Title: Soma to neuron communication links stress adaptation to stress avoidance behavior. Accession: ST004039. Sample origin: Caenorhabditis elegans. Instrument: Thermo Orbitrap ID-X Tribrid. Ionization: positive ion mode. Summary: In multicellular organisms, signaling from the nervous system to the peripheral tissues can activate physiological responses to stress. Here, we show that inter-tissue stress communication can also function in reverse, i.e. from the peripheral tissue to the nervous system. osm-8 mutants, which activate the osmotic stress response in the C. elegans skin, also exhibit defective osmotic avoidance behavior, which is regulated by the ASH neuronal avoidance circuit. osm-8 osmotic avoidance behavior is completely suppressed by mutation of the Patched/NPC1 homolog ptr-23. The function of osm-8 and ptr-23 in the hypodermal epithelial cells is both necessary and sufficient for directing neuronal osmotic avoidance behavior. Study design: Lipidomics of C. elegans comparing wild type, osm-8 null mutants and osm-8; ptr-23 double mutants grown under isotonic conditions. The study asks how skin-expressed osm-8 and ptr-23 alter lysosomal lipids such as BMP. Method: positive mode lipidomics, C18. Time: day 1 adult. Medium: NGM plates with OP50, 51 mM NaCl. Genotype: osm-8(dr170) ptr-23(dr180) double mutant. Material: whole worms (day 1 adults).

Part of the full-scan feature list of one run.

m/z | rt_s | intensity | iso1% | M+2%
434.780 | 57 | 8.9e5 | 73 | -
598.374 | 57 | 8.0e5 | - | -
288.253 | 57 | 6.4e5 | - | -
730.442 | 57 | 5.8e5 | - | -
267.195 | 57 | 4.4e5 | - | -
868.552 | 57 | 4.3e5 | 80 | -
379.270 | 57 | 4.0e5 | - | -
300.253 | 57 | 3.6e5 | - | -
295.190 | 57 | 3.2e5 | - | -
254.211 | 57 | 2.7e5 | - | -
325.201 | 57 | 2.6e5 | - | -
376.268 | 57 | 2.2e5 | - | -
384.274 | 57 | 2.0e5 | - | -
956.512 | 57 | 1.9e5 | - | -
312.253 | 57 | 1.8e5 | - | -
374.290 | 57 | 1.6e5 | - | -
446.275 | 57 | 1.6e5 | - | -
263.200 | 57 | 1.6e5 | - | -
279.159 | 57 | 1.6e5 | - | -
313.120 | 57 | 1.5e5 | - | -
948.507 | 57 | 1.5e5 | - | -
621.372 | 59 | 7.2e5 | 41 | -
605.286 | 59 | 5.0e5 | - | -
262.201 | 59 | 3.8e5 | - | -
359.206 | 59 | 3.6e5 | - | -
334.222 | 59 | 3.4e5 | - | -
311.222 | 59 | 3.4e5 | - | -
402.249 | 59 | 2.7e5 | - | -
386.276 | 59 | 2.6e5 | - | -
285.206 | 59 | 2.4e5 | - | -
346.259 | 59 | 2.2e5 | - | -
360.274 | 59 | 2.1e5 | - | -
958.527 | 59 | 2.1e5 | - | -
352.233 | 59 | 2.0e5 | - | -
930.497 | 59 | 1.9e5 | - | -
938.501 | 59 | 1.9e5 | - | -
381.188 | 59 | 1.7e5 | - | -
271.154 | 59 | 1.7e5 | - | -
369.227 | 59 | 1.6e5 | - | -
455.225 | 59 | 1.6e5 | - | -
272.149 | 59 | 1.5e5 | - | -
574.286 | 60 | 1.1e6 | 42 | -
503.311 | 60 | 1.1e6 | 45 | -
368.352 | 60 | 6.6e5 | - | -
698.389 | 60 | 6.3e5 | 40 | -
467.250 | 60 | 5.3e5 | - | -
257.211 | 60 | 3.8e5 | - | -
325.237 | 60 | 3.6e5 | - | -
299.185 | 60 | 3.6e5 | - | -
279.093 | 60 | 3.2e5 | - | -
460.290 | 60 | 2.6e5 | - | -
450.270 | 60 | 2.4e5 | - | -
354.264 | 60 | 2.3e5 | - | -
491.796 | 60 | 1.8e5 | - | -
341.232 | 60 | 1.8e5 | - | -
428.227 | 60 | 1.7e5 | - | -
287.175 | 62 | 1.2e6 | - | -
255.195 | 62 | 1.2e6 | - | -
701.380 | 62 | 9.0e5 | 43 | -
344.243 | 62 | 4.2e5 | - | -
309.206 | 62 | 4.1e5 | - | -
419.301 | 62 | 4.0e5 | - | -
321.242 | 62 | 3.9e5 | - | -
330.264 | 62 | 3.6e5 | - | -
435.333 | 62 | 3.4e5 | - | -
384.311 | 62 | 2.3e5 | - | -
353.232 | 62 | 1.8e5 | - | -
317.136 | 62 | 1.7e5 | - | -
666.361 | 62 | 1.7e5 | - | -
477.380 | 63 | 1.6e6 | 26 | -
838.542 | 63 | 1.5e6 | 47 | -
398.241 | 63 | 8.4e5 | - | -
277.143 | 63 | 7.9e5 | - | -
434.312 | 63 | 6.2e5 | 36 | -
452.225 | 63 | 6.0e5 | - | -
281.211 | 63 | 4.8e5 | - | -
269.211 | 63 | 4.7e5 | - | -
328.285 | 63 | 4.1e5 | - | -
1007.689 | 63 | 3.7e5 | - | -
449.348 | 63 | 3.6e5 | - | -
336.568 | 63 | 3.5e5 | - | -
339.253 | 63 | 3.3e5 | - | -
337.237 | 63 | 3.2e5 | - | -
307.263 | 63 | 2.3e5 | - | -
299.121 | 63 | 2.3e5 | - | -
327.216 | 63 | 2.2e5 | - | -
502.244 | 63 | 2.2e5 | - | -
428.337 | 63 | 2.2e5 | - | -
253.216 | 63 | 1.8e5 | - | -
504.348 | 65 | 1.5e6 | 70 | -
467.348 | 65 | 7.5e5 | - | -
463.801 | 65 | 7.1e5 | 43 | -
527.369 | 65 | 4.1e5 | - | -
954.496 | 65 | 2.2e5 | - | -
414.321 | 65 | 1.7e5 | - | -
415.226 | 66 | 1.6e6 | 35 | -
812.446 | 66 | 5.5e5 | 42 | -
520.275 | 66 | 4.6e5 | - | -
353.268 | 66 | 3.3e5 | - | -
485.238 | 66 | 2.9e5 | - | -
400.305 | 66 | 2.2e5 | - | -
360.202 | 66 | 1.6e5 | - | -
340.248 | 68 | 8.4e5 | - | -
502.265 | 68 | 5.5e5 | - | -
476.264 | 68 | 5.3e5 | - | -
289.191 | 68 | 4.0e5 | - | -
703.395 | 68 | 4.0e5 | - | -
414.982 | 68 | 3.5e5 | - | -
458.274 | 68 | 3.3e5 | - | -
341.196 | 68 | 3.2e5 | - | -
457.295 | 68 | 3.1e5 | - | -
486.285 | 68 | 3.0e5 | - | -
672.350 | 68 | 2.6e5 | - | -
365.269 | 68 | 2.3e5 | - | -
446.254 | 69 | 1.4e6 | 35 | -
415.188 | 69 | 7.8e5 | - | -
501.295 | 69 | 6.4e5 | - | -
818.359 | 69 | 5.3e5 | - | -
453.209 | 69 | 4.9e5 | - | -
297.133 | 69 | 4.4e5 | - | -
448.233 | 69 | 3.1e5 | - | -
446.238 | 69 | 2.8e5 | - | -
432.282 | 69 | 2.6e5 | - | -
432.480 | 69 | 2.0e5 | - | -
483.249 | 69 | 2.0e5 | - | -
404.227 | 69 | 1.9e5 | - | -
507.281 | 71 | 8.5e5 | - | -
277.107 | 71 | 7.1e5 | - | -
513.180 | 71 | 3.9e5 | - | -
437.183 | 71 | 3.1e5 | - | -
533.147 | 71 | 3.0e5 | - | -
367.284 | 71 | 2.7e5 | - | -
286.201 | 71 | 2.7e5 | - | -
367.248 | 71 | 2.3e5 | - | -
297.170 | 71 | 2.1e5 | - | -
313.164 | 71 | 1.9e5 | - | -
934.527 | 71 | 1.6e5 | - | -
432.218 | 72 | 1.5e6 | - | -
432.257 | 72 | 1.4e6 | - | -
415.235 | 72 | 1.3e6 | - | -
432.222 | 72 | 1.1e6 | - | -
250.118 | 72 | 1.0e6 | - | -
545.322 | 72 | 9.9e5 | 28 | -
415.185 | 72 | 8.5e5 | - | -
432.263 | 72 | 7.1e5 | - | -
531.152 | 72 | 6.6e5 | - | -
435.198 | 72 | 5.9e5 | - | -
269.175 | 72 | 5.6e5 | - | -
530.344 | 72 | 5.3e5 | - | -
283.227 | 72 | 5.3e5 | - | -
472.269 | 72 | 4.8e5 | - | -
548.374 | 72 | 4.7e5 | 44 | -
846.389 | 72 | 4.4e5 | - | -
415.439 | 72 | 4.3e5 | - | -
926.594 | 72 | 4.2e5 | - | -
335.258 | 72 | 3.4e5 | - | -
293.247 | 72 | 3.1e5 | - | -
344.279 | 72 | 2.2e5 | - | -
386.254 | 72 | 2.0e5 | - | -
268.227 | 74 | 5.2e5 | - | -
279.123 | 74 | 5.1e5 | - | -
458.275 | 74 | 4.3e5 | - | -
297.242 | 74 | 4.1e5 | - | -
334.238 | 75 | 5.2e5 | - | -
397.798 | 75 | 5.1e5 | - | -
460.291 | 75 | 4.6e5 | - | -
431.206 | 75 | 3.3e5 | - | -
316.175 | 75 | 2.8e5 | - | -
281.175 | 75 | 2.3e5 | - | -
513.809 | 77 | 6.3e5 | - | -
283.190 | 77 | 6.2e5 | - | -
757.448 | 77 | 4.5e5 | 42 | -
295.227 | 77 | 4.4e5 | - | -
912.579 | 77 | 3.2e5 | - | -
330.264 | 77 | 1.7e5 | - | -
400.306 | 77 | 1.5e5 | - | -
277.216 | 77 | 1.5e5 | - | -
438.261 | 78 | 4.1e5 | - | -
266.248 | 78 | 4.0e5 | - | -
254.211 | 78 | 4.0e5 | - | -
598.382 | 78 | 3.6e5 | 59 | -
474.297 | 78 | 3.2e5 | - | -
295.190 | 78 | 2.3e5 | - | -
265.180 | 78 | 1.6e5 | - | -
400.269 | 78 | 1.6e5 | - | -
743.432 | 80 | 8.9e5 | 44 | -
307.227 | 80 | 6.2e5 | 22 | -
404.220 | 80 | 5.7e5 | - | -
409.175 | 80 | 5.5e5 | - | -
445.246 | 80 | 2.6e5 | - | -
270.243 | 80 | 2.6e5 | - | -
289.216 | 80 | 2.4e5 | - | -
327.207 | 80 | 2.0e5 | - | -
263.201 | 80 | 1.8e5 | - | -
328.212 | 80 | 1.7e5 | - | -
430.270 | 81 | 4.1e5 | - | -
641.437 | 81 | 3.7e5 | - | -
504.280 | 81 | 3.3e5 | - | -
1026.611 | 81 | 3.0e5 | 62 | -
279.232 | 81 | 2.6e5 | - | -
